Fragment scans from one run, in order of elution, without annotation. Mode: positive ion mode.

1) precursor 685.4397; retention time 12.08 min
685.4404 <100> 226.9558 <34> 298.9183 <27> 150.1297 <24> 434.9094 <24> 394.9142 <23>
242.9199 <23> 683.4241 <22> 483.1577 <21> 619.4984 <21> 266.9718 <20> 159.0361 <20>
221.0760 <20> 420.8807 <19> 683.5923 <19> 117.0310 <17> 448.8705 <17> 434.8794 <17>
348.0333 <16> 239.9604 <16> 344.8808 <16> 459.8919 <16> 402.0014 <16> 397.8423 <15>
270.9898 <15> 425.1376 <15> 481.2740 <15> 158.9595 <15> 441.9361 <15> 616.3456 <14>
615.5356 <13> 263.1259 <13> 449.2754 <13> 265.9745 <13> 413.1791 <13> 413.2276 <13>

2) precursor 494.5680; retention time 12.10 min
494.5715 <100> 158.9668 <94> 361.2515 <38> 412.8272 <37> 491.3154 <37> 236.1253 <34>
315.2362 <34> 270.2761 <32> 211.1033 <30> 242.9168 <30> 335.1524 <30> 209.0754 <29>
270.3219 <29> 333.1987 <29> 357.1534 <29> 226.9499 <27> 335.2107 <27> 455.3025 <27>
172.1120 <26> 220.1448 <23> 254.2880 <23> 492.8959 <23> 222.1247 <21> 334.8792 <21>
359.1250 <21> 433.2186 <18> 427.2783 <18> 492.5160 <17> 492.8341 <14> 404.1390 <13>
491.4875 <12> 227.8562 <7>

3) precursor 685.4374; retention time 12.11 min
685.4398 <100> 226.9515 <42> 216.9211 <40> 341.3124 <22> 394.8786 <22> 401.9415 <21>
200.9499 <19> 395.1238 <19> 645.4370 <19> 302.2664 <19> 380.8715 <18> 504.2184 <18>
626.6306 <18> 132.9886 <18> 135.0067 <17> 682.5676 <17> 430.9045 <17> 459.8961 <17>
191.0665 <17> 347.9182 <16> 235.0928 <16> 343.8615 <16> 614.5386 <16> 472.9191 <15>
504.8801 <15> 362.9406 <15> 430.9350 <14> 284.9917 <14> 620.4434 <14> 670.8982 <14>
165.0886 <13> 298.9230 <13> 520.8118 <13> 531.5261 <13> 619.5118 <13> 326.8932 <13>

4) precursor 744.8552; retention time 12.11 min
226.9517 <100> 472.9070 <80> 265.9644 <65> 200.9544 <59> 404.9177 <58> 406.9557 <53>
469.9290 <50> 336.9285 <47> 362.9312 <40> 430.9190 <37> 270.9767 <34> 537.9131 <26>
158.9633 <24> 356.8770 <23> 498.9056 <22> 268.9526 <21> 650.8787 <21> 679.9651 <21>
744.8447 <21> 229.1951 <20> 566.8887 <20> 299.0571 <20> 405.9312 <20> 583.8892 <20>
457.1900 <19> 471.9933 <19> 698.4553 <19> 184.0754 <19> 725.8590 <18> 608.9235 <18>
439.0915 <18> 473.9156 <18> 156.9299 <17> 608.8815 <17> 431.9271 <17> 588.8181 <17>

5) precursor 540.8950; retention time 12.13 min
200.9539 <100> 226.9543 <40> 265.9658 <34> 270.9761 <30> 197.9737 <18> 125.0948 <17>
227.9884 <17> 538.4874 <17> 223.0928 <16> 268.3002 <16> 469.2345 <16> 158.9635 <15>
135.0048 <15> 201.9554 <14> 301.0083 <14> 129.9866 <13> 198.9984 <13> 539.3040 <13>
66.9413 <13> 404.9156 <13> 330.8814 <12> 132.9909 <11> 140.9561 <11> 230.9248 <11>
336.9218 <11> 394.0604 <11> 538.5895 <10> 494.5587 <10> 538.2646 <10> 282.3236 <9>
492.5558 <9> 203.0135 <9> 254.2943 <9> 362.2546 <8> 499.3191 <8> 283.2741 <7>

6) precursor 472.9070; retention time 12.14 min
200.9532 <100> 270.9706 <41> 226.9600 <36> 135.0021 <28> 203.0646 <19> 179.1139 <18>
129.9889 <17> 227.9584 <16> 404.2030 <16> 226.0154 <16> 311.1365 <16> 268.9461 <15>
198.9788 <14> 313.1372 <14> 316.8318 <14> 471.1290 <14> 359.0194 <13> 471.2715 <13>
430.3899 <13> 471.3309 <13> 389.2984 <12> 466.5181 <12> 402.8078 <12> 471.2370 <12>
198.9479 <11> 268.0330 <11> 150.1340 <11> 336.9291 <11> 294.9482 <11> 404.9276 <11>
277.1344 <10> 201.9600 <8> 375.1863 <8> 407.2055 <8> 471.0987 <8> 352.8916 <5>

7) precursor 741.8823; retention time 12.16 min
336.9271 <100> 226.9537 <78> 265.9619 <76> 200.9517 <56> 401.9438 <53> 184.0765 <53>
469.9179 <34> 362.9267 <33> 404.9231 <30> 280.9075 <27> 628.8595 <27> 369.2006 <27>
150.1291 <26> 472.9320 <25> 227.9614 <24> 268.9395 <24> 198.9788 <23> 381.2971 <23>
576.9215 <22> 243.9539 <22> 146.9806 <21> 391.3233 <21> 197.9778 <20> 430.9085 <20>
701.4538 <20> 158.9633 <20> 337.9418 <20> 123.0487 <20> 242.9292 <20> 361.2780 <19>
268.9722 <19> 402.9418 <18> 431.9189 <18> 443.9466 <18> 684.4876 <18> 693.7715 <17>

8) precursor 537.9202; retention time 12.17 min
200.9541 <100> 226.9534 <56> 298.9160 <52> 158.9698 <48> 129.9860 <38> 210.9646 <32>
198.9984 <32> 198.9591 <31> 254.2851 <31> 282.2753 <31> 265.9665 <30> 331.1928 <30>
482.5454 <29> 495.2759 <29> 140.9584 <28> 276.0620 <27> 398.8910 <26> 321.1755 <25>
336.9255 <25> 372.1740 <25> 389.8602 <25> 506.5450 <25> 402.2488 <24> 228.9601 <24>
197.9819 <23> 282.3162 <23> 274.1342 <22> 350.2124 <22> 266.9621 <21> 355.2959 <21>
370.2146 <21> 415.2610 <21> 422.8346 <21> 523.8228 <21> 272.2822 <18> 492.5492 <18>

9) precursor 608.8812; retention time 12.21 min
200.9523 <100> 265.9689 <23> 226.9542 <20> 336.9308 <18> 270.9792 <14> 135.0007 <12>
307.1474 <9> 158.9638 <9> 201.9686 <8> 364.2536 <8> 243.9508 <7> 322.9327 <7>
227.9571 <6> 341.1984 <6> 557.8837 <6> 202.9583 <6> 476.8875 <6> 607.3621 <6>
402.2009 <6> 129.9899 <6> 379.1752 <6> 606.9054 <6> 281.1411 <5> 538.6155 <5>
197.0799 <5> 361.2024 <5> 534.8348 <5> 606.4250 <5> 327.2207 <5> 446.9078 <5>
266.9653 <5> 267.9874 <5> 398.8791 <4> 406.9726 <4> 319.1493 <4> 407.2015 <4>

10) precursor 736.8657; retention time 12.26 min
226.9538 <100> 158.9692 <40> 430.9145 <40> 465.2252 <32> 431.9189 <26> 464.9505 <24>
201.0504 <24> 381.1821 <20> 403.9390 <20> 225.1098 <19> 469.9245 <19> 734.8176 <19>
265.9596 <18> 634.8878 <18> 241.1025 <17> 723.8765 <17> 532.9218 <16> 669.2033 <16>
459.9004 <16> 669.5347 <16> 704.8657 <16> 200.9516 <15> 336.9255 <15> 684.9199 <15>
566.8935 <15> 690.3840 <15> 129.9899 <15> 557.8743 <15> 733.8217 <15> 242.9323 <14>
381.2941 <14> 359.1854 <14> 570.8475 <14> 270.9931 <14> 383.0371 <14> 401.9455 <14>

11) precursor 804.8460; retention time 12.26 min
226.9531 <100> 362.9280 <45> 566.8875 <38> 430.9125 <35> 462.8684 <34> 336.9343 <33>
183.0669 <30> 265.9647 <30> 200.9531 <28> 802.5919 <28> 146.9806 <27> 500.9481 <26>
679.8458 <26> 184.0765 <26> 310.9435 <25> 396.9417 <25> 465.2552 <25> 770.8293 <25>
394.8746 <24> 465.3153 <24> 772.5156 <24> 219.1007 <24> 405.9294 <24> 464.8732 <24>
270.9865 <23> 331.9865 <23> 385.2839 <23> 352.8989 <22> 446.8826 <22> 500.9035 <22>
802.4209 <22> 437.1877 <22> 625.5052 <22> 134.9975 <22> 363.2591 <22> 605.6069 <21>

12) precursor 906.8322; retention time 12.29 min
430.9171 <100> 498.9047 <61> 362.9264 <55> 566.8953 <39> 226.9539 <38> 634.8800 <21>
431.9230 <17> 158.9627 <12> 499.9120 <12> 353.9055 <11> 500.9569 <11> 193.0883 <10>
158.9909 <10> 270.9800 <10> 329.2507 <10> 265.1215 <9> 531.0627 <9> 567.8970 <9>
159.9661 <9> 228.9571 <9> 605.9008 <9> 517.0624 <9> 780.3124 <9> 845.6880 <9>
896.7894 <9> 432.9121 <9> 712.5374 <9> 726.6742 <9> 773.5226 <9> 808.5946 <9>
294.9482 <8> 383.0371 <8> 462.9742 <8> 692.8177 <8> 327.9087 <8> 365.9352 <8>

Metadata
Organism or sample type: Homo sapiens
MS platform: maXis
Preparation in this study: Sputum extracted sequentially with ethyl acetate then methanol, dried, redissolved in methanol. Bruker maXis qTOF, water/acetonitrile gradient with 0.1% formic acid, positive mode data-dependent MS/MS.
Sample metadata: clinical group: cystic fibrosis; extract: ethyl acetate then methanol; method: maXis qTOF, positive mode; material: sputum
Data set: 4y longitudinal
Keywords: cystic fibrosis, sputum
MassIVE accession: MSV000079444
